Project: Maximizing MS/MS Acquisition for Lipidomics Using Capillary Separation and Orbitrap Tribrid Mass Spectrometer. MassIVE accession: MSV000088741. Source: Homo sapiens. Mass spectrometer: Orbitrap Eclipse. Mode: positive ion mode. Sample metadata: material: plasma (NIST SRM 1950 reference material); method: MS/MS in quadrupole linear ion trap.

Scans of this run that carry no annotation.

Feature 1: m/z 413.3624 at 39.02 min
71.062, 59
101.026, 33
102.029, 26
111.023, 56
123.067, 29
128.996, 37
301.103, 65
313.027, 38
357.296, 45
357.864, 100

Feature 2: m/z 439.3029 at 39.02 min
57.023, 8
71.071, 4
85.008, 4
102.039, 9
122.976, 3
326.717, 7
327.134, 100
379.227, 14
382.939, 41
383.297, 53

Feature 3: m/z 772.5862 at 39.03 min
86.044, 5
149.116, 3
167.134, 4
184.066, 100
221.127, 8
224.972, 8
239.061, 14
295.083, 5
299.031, 5
369.226, 2

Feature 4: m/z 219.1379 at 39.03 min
44.901, 13
54.987, 11
83.071, 9
84.045, 10
100.040, 100
101.057, 11
111.009, 17
112.072, 18
155.042, 9
156.043, 24

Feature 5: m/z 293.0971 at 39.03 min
56.993, 8
71.001, 6
95.036, 8
101.135, 64
123.087, 100
148.950, 22
177.007, 6
197.047, 13
237.053, 7
275.086, 7

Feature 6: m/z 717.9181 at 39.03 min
184.045, 83
386.729, 100
428.940, 69
470.842, 79
485.791, 50
495.848, 52
512.854, 94
523.790, 43
565.782, 41
607.848, 73

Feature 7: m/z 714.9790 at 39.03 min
383.702, 75
425.867, 93
440.774, 42
467.828, 83
482.850, 46
509.872, 100
513.858, 48
541.908, 43
577.764, 37
604.990, 53

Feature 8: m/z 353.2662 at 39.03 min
56.932, 54
68.935, 47
82.996, 33
97.023, 35
98.976, 100
99.957, 42
109.107, 30
111.031, 34
177.095, 25
335.229, 57

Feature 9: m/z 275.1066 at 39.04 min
80.988, 18
95.089, 16
105.028, 100
109.108, 17
121.074, 13
123.057, 23
148.986, 13
197.077, 35
201.194, 20
257.067, 15

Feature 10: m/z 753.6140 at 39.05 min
86.072, 4
183.997, 100
185.068, 30
186.021, 10
570.562, 9

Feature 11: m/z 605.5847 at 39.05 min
81.064, 7
83.097, 7
95.033, 11
97.056, 8
264.209, 11
265.242, 10
272.223, 7
299.255, 100
346.396, 92
570.679, 77

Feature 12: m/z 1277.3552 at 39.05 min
148.963, 37
225.084, 84
239.091, 76
298.893, 45
299.214, 76
300.062, 48
355.090, 100
355.924, 52
359.052, 86
428.974, 37
